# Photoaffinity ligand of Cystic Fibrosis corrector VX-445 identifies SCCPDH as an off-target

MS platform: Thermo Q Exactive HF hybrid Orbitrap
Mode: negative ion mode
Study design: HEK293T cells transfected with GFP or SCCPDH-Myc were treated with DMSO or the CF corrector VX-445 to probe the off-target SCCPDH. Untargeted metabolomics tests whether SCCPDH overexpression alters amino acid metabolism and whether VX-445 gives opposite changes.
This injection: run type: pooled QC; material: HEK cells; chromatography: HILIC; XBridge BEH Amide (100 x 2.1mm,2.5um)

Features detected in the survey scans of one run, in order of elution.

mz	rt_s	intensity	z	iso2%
249.078	89	3.4e4	-	-
507.038	89	3.4e4	-	-
411.010	89	3.3e4	-	-
304.964	89	3.3e4	-	-
173.046	89	3.3e4	-	-
395.257	89	3.1e4	-	-
480.310	89	2.9e4	-	-
409.014	89	2.9e4	-	-
391.289	89	8.9e4	-	-
538.316	89	7.0e4	1	-
478.294	89	5.5e4	1	-
285.126	89	4.6e4	-	-
441.020	89	3.4e4	-	-
452.279	89	3.1e4	-	-
585.006	89	3.0e4	-	-
444.996	89	2.7e4	-	-
429.020	89	2.6e4	-	-
132.867	89	1.7e5	-	-
224.803	89	1.3e5	-	-
399.010	89	8.7e4	-	-
134.865	89	7.8e4	-	-
226.801	89	6.8e4	-	-
431.016	89	6.4e4	-	-
524.300	89	6.2e4	1	-
427.005	89	4.6e4	-	-
459.011	89	4.3e4	-	-
199.007	89	4.1e4	-	-
316.739	89	3.7e4	-	-
273.098	89	3.2e4	-	-
304.982	89	3.1e4	-	-
750.530	89	2.7e4	-	-
434.989	89	1.1e5	-	-
226.987	89	6.7e4	-	-
241.072	89	6.5e4	-	-
413.025	89	5.4e4	-	-
334.998	89	5.4e4	-	-
597.305	89	5.0e4	-	-
394.999	89	3.4e4	-	-
362.992	89	3.2e4	-	-
522.284	89	2.8e4	-	-
599.321	90	1.3e5	1	-
381.019	90	6.7e4	-	-
171.011	90	5.7e4	-	-
384.994	90	5.3e4	-	-
123.901	90	2.9e4	-	-
345.002	90	2.6e4	-	-
367.003	90	8.0e4	-	-
349.013	90	5.4e4	-	-
363.029	90	3.1e4	-	-
126.904	90	1.0e5	-	-
307.112	90	7.8e4	1	-
115.039	90	6.1e4	-	-
96.969	90	3.3e4	-	-
136.862	91	4.9e4	-	-
127.000	91	2.9e4	-	-
173.926	91	2.5e4	-	-
201.076	91	7.2e4	-	-
165.019	93	1.3e5	-	-
145.086	93	3.5e4	-	-
162.838	94	6.2e4	-	-
160.841	94	7.3e4	-	-
121.029	94	4.9e4	-	-
106.040	95	6.0e4	-	-
145.050	95	2.3e5	1	-
157.050	95	4.0e4	-	-
143.071	96	7.7e4	-	-
106.040	96	2.2e5	-	-
101.060	96	2.5e4	-	-
117.055	99	2.1e5	1	-
136.862	99	3.0e4	-	-
106.040	99	1.5e5	-	-
131.071	99	2.1e5	1	-
101.024	100	1.6e5	-	-
241.989	100	3.2e4	-	-
243.078	100	3.9e4	-	-
98.069	100	2.7e4	-	-
830.594	101	5.8e4	1	-
469.029	101	3.6e4	-	-
369.035	101	2.6e4	-	-
245.103	101	1.7e5	1	-
804.578	101	1.5e5	1	-
164.035	101	6.9e4	-	-
742.541	101	5.7e4	1	-
437.023	101	3.7e4	-	-
301.012	101	2.8e4	-	-
700.530	101	2.6e4	1	-
455.014	102	3.6e4	-	-
385.010	102	3.1e4	-	-
303.007	102	3.0e4	-	-
192.989	102	3.8e4	-	-
165.055	102	3.5e4	-	-
106.041	102	1.3e5	-	-
405.016	102	5.2e4	-	-
716.525	103	6.4e4	1	-
355.020	103	5.5e4	-	-
162.998	103	3.4e4	-	-
305.023	103	3.6e4	-	-
185.962	103	3.1e4	-	-
223.020	103	2.6e4	-	-
172.097	103	3.4e4	-	-
134.046	103	1.0e5	-	-
71.014	103	4.5e4	-	-
144.923	103	2.9e4	-	-
73.029	104	8.9e4	-	-
100.933	104	8.8e4	-	-
447.027	104	3.0e4	-	-
164.996	104	2.8e4	-	-
219.087	104	3.4e4	-	-
186.998	104	3.1e4	-	-
125.060	104	3.0e4	-	-
180.989	105	3.8e4	-	-
337.029	105	3.7e4	-	-
95.025	105	3.1e4	-	-
744.557	105	3.0e4	-	-
106.040	105	2.1e5	-	-
231.081	105	5.2e4	-	-
215.092	105	4.3e4	-	-
269.005	105	2.7e4	-	-
187.061	105	1.5e5	-	-
129.019	105	9.4e4	-	-
146.057	105	6.8e4	-	-
87.045	105	5.6e4	-	-
231.087	105	4.0e4	-	-
128.996	105	2.8e4	-	-
199.007	105	5.1e4	-	-
145.051	105	4.7e4	-	-
273.098	105	3.7e4	-	-
203.092	105	3.4e4	-	-
323.107	105	3.0e4	-	-
229.072	105	3.0e4	-	-
503.194	106	6.9e4	1	-
319.002	106	4.1e4	-	-
197.093	106	2.8e4	-	-
136.964	106	2.6e4	-	-
83.025	106	1.9e5	-	-
84.951	106	3.9e4	-	-
248.095	106	3.8e4	-	-
782.640	106	3.5e4	1	-
243.087	106	3.0e4	-	-
220.987	106	2.7e4	-	-
171.011	106	1.0e5	-	-
302.985	106	1.0e5	-	-
115.003	106	9.7e4	-	-
506.289	106	7.4e4	1	-
241.010	106	5.5e4	-	-
144.991	106	5.1e4	-	-
176.997	106	4.4e4	-	-
99.045	106	4.1e4	-	-
283.067	106	3.9e4	-	-
292.102	106	3.2e4	-	-
356.972	106	3.2e4	-	-
308.089	106	2.6e4	-	-
171.007	106	2.6e4	-	-
490.188	107	2.1e5	-	-
246.091	107	9.2e4	-	-
553.213	107	7.0e4	1	-
747.568	107	7.0e4	-	-
180.033	107	3.3e4	-	-
567.097	107	2.5e4	-	-
281.070	107	9.3e4	-	-
170.987	107	5.8e4	-	-
308.116	107	5.7e4	-	-
317.007	107	4.8e4	-	-
146.987	107	4.7e4	-	-
526.165	107	3.4e4	-	-
791.216	107	3.2e4	-	-
211.105	107	3.2e4	-	-
235.003	107	3.2e4	-	-
286.996	107	3.1e4	-	-
435.027	107	2.5e4	-	-
267.010	107	5.3e4	-	-
299.016	107	4.4e4	-	-
368.999	107	4.1e4	-	-
232.932	107	3.7e4	-	-
432.027	107	3.5e4	-	-
501.036	107	2.9e4	-	-
528.273	107	2.7e4	-	-
547.021	107	2.6e4	-	-
545.025	107	2.6e4	-	-
513.176	107	9.7e4	1	-
345.018	107	7.9e4	-	-
202.087	107	7.0e4	-	-
246.083	107	5.0e4	-	-
415.021	107	3.6e4	-	-
96.960	107	3.4e4	-	-
247.000	107	3.0e4	-	-
249.019	107	2.6e4	-	-
106.040	108	1.6e5	-	-
82.954	108	8.1e4	-	-
246.093	108	6.8e4	-	-
285.000	108	5.7e4	-	-
136.862	108	4.2e4	-	-
267.075	108	3.9e4	-	-
331.022	108	3.3e4	-	-
748.571	108	3.1e4	-	-
759.278	108	2.9e4	-	-
343.070	108	2.7e4	-	-
187.941	108	8.5e4	-	-
153.981	108	3.2e4	-	-
313.081	108	8.8e4	-	-
